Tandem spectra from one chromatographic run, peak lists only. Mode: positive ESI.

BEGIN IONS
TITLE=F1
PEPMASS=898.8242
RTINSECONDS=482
121.065 27
725.717 24
743.734 8
845.778 19
863.787 10
881.796 100
898.818 80
END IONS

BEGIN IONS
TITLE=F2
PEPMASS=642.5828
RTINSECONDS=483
339.290 9
340.292 27
341.295 46
342.299 41
343.300 15
605.538 9
606.548 6
607.548 91
625.558 11
642.583 100
END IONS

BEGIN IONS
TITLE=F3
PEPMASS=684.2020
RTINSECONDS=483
147.065 2
207.032 3
221.084 6
266.997 2
281.051 3
295.103 1
341.018 19
355.070 13
400.985 2
429.089 30
489.054 1
684.203 100
END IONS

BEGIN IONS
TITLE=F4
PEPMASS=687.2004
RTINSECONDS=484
149.063 1
207.031 1
208.033 1
209.026 1
221.086 2
222.086 1
223.080 1
267.996 1
281.050 1
282.050 1
283.051 1
341.018 4
342.018 5
343.014 5
344.013 4
351.263 1
352.272 2
355.069 2
356.071 3
357.064 3
358.069 2
379.300 9
380.302 12
391.289 1
392.286 2
397.307 1
398.316 1
429.086 2
430.089 6
431.087 8
432.087 10
492.052 1
528.516 1
652.531 2
652.560 1
687.201 100
END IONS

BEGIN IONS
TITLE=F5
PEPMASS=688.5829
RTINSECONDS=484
297.255 2
315.274 2
339.289 12
342.025 2
343.014 5
344.014 2
353.307 2
379.299 11
380.302 21
381.301 20
389.302 7
431.087 4
432.096 2
433.079 4
547.470 55
573.482 4
573.504 3
635.530 6
653.548 21
671.557 18
688.584 100
END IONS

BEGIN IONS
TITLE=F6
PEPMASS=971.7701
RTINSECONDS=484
280.261 20
282.278 9
308.293 7
549.486 19
575.505 22
577.517 63
954.749 100
971.769 56
END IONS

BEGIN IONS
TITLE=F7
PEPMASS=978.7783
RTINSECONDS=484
121.064 13
137.060 4
725.719 20
743.722 9
845.773 14
863.785 11
864.790 6
879.777 4
881.789 100
898.822 61
961.762 15
END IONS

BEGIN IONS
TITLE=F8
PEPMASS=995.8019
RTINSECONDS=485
121.064 10
137.059 5
725.717 13
743.736 5
845.778 13
863.774 10
879.786 7
881.789 99
898.822 92
978.768 100
995.799 47
END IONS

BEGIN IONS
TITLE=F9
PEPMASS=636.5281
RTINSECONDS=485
208.205 18
234.223 4
310.311 11
337.272 63
339.294 46
558.575 9
600.562 7
600.595 4
601.516 100
618.561 10
618.585 40
619.523 27
619.581 6
END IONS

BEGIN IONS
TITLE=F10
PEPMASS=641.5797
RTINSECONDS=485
339.286 15
340.293 34
341.297 38
342.300 23
604.536 5
605.541 5
606.545 100
624.552 13
641.582 66
END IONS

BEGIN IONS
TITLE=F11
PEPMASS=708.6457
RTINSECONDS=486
88.077 11
88.113 100
337.283 6
495.263 7
551.323 12
551.345 6
565.550 5
566.558 7
567.548 17
567.566 45
593.521 11
604.558 8
607.385 13
607.416 4
648.480 9
663.436 13
663.461 26
673.596 15
673.664 7
691.614 11
END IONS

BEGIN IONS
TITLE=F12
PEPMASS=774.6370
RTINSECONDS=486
184.073 19
633.582 73
774.628 100
END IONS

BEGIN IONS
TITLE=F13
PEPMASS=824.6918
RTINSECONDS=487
184.073 17
311.258 13
397.367 7
465.357 85
467.380 9
491.372 15
493.387 84
521.455 21
525.431 4
533.416 9
535.428 9
547.472 47
549.485 15
551.420 7
551.505 5
553.443 23
575.505 71
579.462 27
607.492 12
641.542 4
683.595 80
765.531 9
788.673 12
788.713 5
789.659 100
806.675 11
807.670 24
END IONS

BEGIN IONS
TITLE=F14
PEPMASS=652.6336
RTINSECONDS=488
59.062 12
263.236 4
265.254 3
297.281 3
311.295 4
353.267 60
355.285 20
379.281 43
381.300 70
409.333 4
575.504 61
635.522 14
652.626 100
END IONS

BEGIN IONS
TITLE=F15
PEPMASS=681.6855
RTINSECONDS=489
495.266 5
496.267 15
551.327 4
552.334 17
608.394 27
664.457 100
END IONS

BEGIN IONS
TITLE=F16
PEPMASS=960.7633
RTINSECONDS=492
121.064 14
725.721 5
827.761 3
845.774 14
863.785 63
880.812 31
943.744 7
960.767 100
END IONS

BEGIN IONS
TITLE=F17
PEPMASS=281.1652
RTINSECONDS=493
122.029 5
149.023 55
150.026 83
151.029 100
205.086 6
206.092 14
207.092 26
281.165 32
END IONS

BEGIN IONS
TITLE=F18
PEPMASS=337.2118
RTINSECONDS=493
59.063 100
337.212 55
END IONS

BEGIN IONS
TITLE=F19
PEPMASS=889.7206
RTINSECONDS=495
59.063 1
289.215 1
547.477 1
548.477 2
575.504 1
589.480 1
599.465 1
600.474 3
618.485 2
706.576 1
788.605 1
816.655 1
829.662 1
830.568 1
831.705 1
853.664 1
853.718 1
854.696 13
871.750 1
872.705 12
889.713 100
END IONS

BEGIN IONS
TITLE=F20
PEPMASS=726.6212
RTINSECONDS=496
141.098 1
451.918 2
453.356 34
481.391 2
551.501 18
644.522 2
683.511 1
685.435 17
726.617 100
END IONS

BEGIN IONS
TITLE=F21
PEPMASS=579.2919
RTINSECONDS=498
301.141 100
579.297 20
END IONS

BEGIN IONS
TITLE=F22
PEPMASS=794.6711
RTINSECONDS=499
132.138 3
184.074 1
311.259 1
453.353 2
479.385 2
495.355 2
495.407 8
503.401 1
503.419 2
505.422 4
520.407 1
521.389 8
521.449 1
522.414 1
523.402 4
523.471 1
533.456 2
547.469 9
549.487 12
550.477 2
575.497 1
577.512 3
589.548 1
603.538 2
611.532 1
699.277 1
735.510 4
735.538 1
759.647 16
776.620 3
777.626 3
777.659 7
777.693 1
777.752 1
785.596 1
794.667 100
END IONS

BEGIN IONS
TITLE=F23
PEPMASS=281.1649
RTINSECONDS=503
122.033 6
149.023 62
150.027 85
151.028 100
205.086 9
206.092 6
207.092 26
281.163 36
END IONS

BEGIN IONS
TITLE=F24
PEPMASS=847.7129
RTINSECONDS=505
59.063 2
184.069 1
547.474 2
548.471 1
550.432 1
550.484 1
558.439 1
573.487 1
575.504 6
576.507 13
602.515 2
619.602 7
760.619 11
760.722 1
787.515 1
788.551 1
789.612 1
811.632 1
811.655 1
812.651 1
812.688 1
830.659 1
830.708 2
845.036 1
845.064 1
847.710 100
END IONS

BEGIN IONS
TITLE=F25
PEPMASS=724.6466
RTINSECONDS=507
59.063 5
88.113 29
321.208 4
465.393 11
467.401 4
496.273 7
519.438 6
549.490 9
551.342 7
552.331 11
605.551 7
607.401 5
608.394 17
608.419 7
663.455 10
664.461 100
707.671 7
END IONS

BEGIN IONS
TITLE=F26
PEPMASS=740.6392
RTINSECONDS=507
88.113 2
441.321 3
453.364 2
467.372 39
549.498 3
551.504 13
565.531 2
599.503 9
697.474 3
740.643 100
END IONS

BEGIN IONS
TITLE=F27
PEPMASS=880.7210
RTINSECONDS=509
59.062 7
311.260 5
547.465 19
549.488 19
550.492 9
551.490 11
561.451 5
563.464 47
573.489 10
575.503 43
577.519 14
581.481 9
588.462 5
589.480 30
590.491 8
591.497 100
607.479 7
608.503 5
609.451 4
609.504 19
820.563 4
827.709 19
845.723 95
863.729 56
END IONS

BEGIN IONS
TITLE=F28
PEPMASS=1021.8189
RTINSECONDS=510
137.060 12
753.720 4
753.756 7
889.794 10
907.819 82
924.836 54
986.830 3
1004.708 5
1004.798 59
1004.850 5
1021.819 100
END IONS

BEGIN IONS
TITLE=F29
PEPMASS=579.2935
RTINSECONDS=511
301.141 100
579.290 20
END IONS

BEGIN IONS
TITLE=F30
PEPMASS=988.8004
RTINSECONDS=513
121.065 6
753.745 4
873.788 3
873.827 4
891.811 40
908.846 19
971.749 6
988.803 100
END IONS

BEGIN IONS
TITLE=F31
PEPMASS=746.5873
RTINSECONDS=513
475.342 11
503.373 3
547.472 61
605.551 46
746.585 100
END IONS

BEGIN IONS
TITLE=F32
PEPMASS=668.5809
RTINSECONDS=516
337.274 13
338.279 22
339.282 16
369.300 13
369.335 18
370.339 31
371.341 21
381.301 23
395.317 19
397.331 8
549.489 11
577.521 5
591.534 12
633.572 100
650.644 4
651.584 9
END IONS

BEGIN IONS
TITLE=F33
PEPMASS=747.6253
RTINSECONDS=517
59.062 5
184.070 1
375.257 1
376.255 1
393.267 1
394.277 1
547.474 2
548.480 3
605.543 1
606.556 22
646.618 2
687.534 1
729.648 1
730.639 14
747.617 100
END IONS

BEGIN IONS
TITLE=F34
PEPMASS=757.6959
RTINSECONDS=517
184.074 34
185.075 4
281.048 6
311.266 4
312.259 7
429.089 5
486.365 4
491.426 4
503.109 7
515.409 15
516.412 30
517.428 10
518.431 26
541.418 5
616.615 100
END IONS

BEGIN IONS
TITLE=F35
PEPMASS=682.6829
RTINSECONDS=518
59.062 11
381.306 5
383.307 6
465.392 6
496.268 4
497.276 9
552.334 5
553.335 15
605.551 5
606.609 4
608.394 4
609.396 19
624.625 6
665.461 77
682.676 100
END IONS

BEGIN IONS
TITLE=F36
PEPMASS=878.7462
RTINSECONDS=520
59.062 1
88.113 1
251.203 1
277.215 1
293.209 1
294.215 1
311.256 1
313.270 1
339.291 1
465.358 1
505.383 1
547.471 2
549.486 4
549.514 1
550.485 1
551.499 3
561.448 2
575.502 6
577.520 2
579.465 4
579.519 1
581.459 1
581.485 1
587.470 2
589.480 2
591.495 1
603.537 1
604.465 3
605.473 11
606.481 2
607.493 9
825.695 1
843.706 14
861.714 5
878.752 100
END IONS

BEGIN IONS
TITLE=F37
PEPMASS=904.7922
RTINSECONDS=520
59.062 8
88.112 8
293.210 10
294.216 6
295.224 5
311.257 5
339.291 4
465.357 8
491.369 5
493.388 12
505.392 8
533.413 9
551.489 5
573.490 11
575.502 64
576.502 23
577.508 30
587.466 25
589.482 10
591.490 4
601.511 9
603.461 10
603.534 7
604.465 38
605.473 81
607.489 32
613.482 9
615.494 21
631.494 13
632.497 33
633.503 83
745.605 5
851.713 14
869.720 100
887.723 46
901.896 5
END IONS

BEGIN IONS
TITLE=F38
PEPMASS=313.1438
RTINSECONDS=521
57.075 4
91.055 83
149.024 100
205.081 30
239.243 5
295.230 6
313.145 57
END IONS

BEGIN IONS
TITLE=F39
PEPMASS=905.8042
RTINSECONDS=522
59.063 10
88.112 12
339.289 7
465.358 7
494.389 5
573.497 7
574.490 7
575.495 14
575.518 9
576.508 37
577.500 8
577.526 5
578.512 14
587.470 10
588.472 9
590.492 6
602.521 17
604.464 6
605.474 36
606.484 55
607.492 10
608.480 10
608.506 10
614.495 10
616.486 5
616.510 7
631.499 9
632.487 15
632.513 8
633.503 31
634.509 38
634.554 5
852.730 5
870.729 100
888.727 31
888.756 7
END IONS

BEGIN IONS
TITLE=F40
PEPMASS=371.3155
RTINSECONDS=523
59.063 47
71.092 13
88.111 17
101.063 38
111.043 21
111.051 11
121.098 5
129.055 100
241.183 42
259.190 28
268.263 7
268.982 32
354.359 8
354.384 12
355.209 12
356.212 4
END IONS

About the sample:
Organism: Aedes albopictus
Method: QTOF positive mode
Treatment: short day photoperiod (8h light:16h dark), diapause
Material: eggs
Time: 11 days post-oviposition
Data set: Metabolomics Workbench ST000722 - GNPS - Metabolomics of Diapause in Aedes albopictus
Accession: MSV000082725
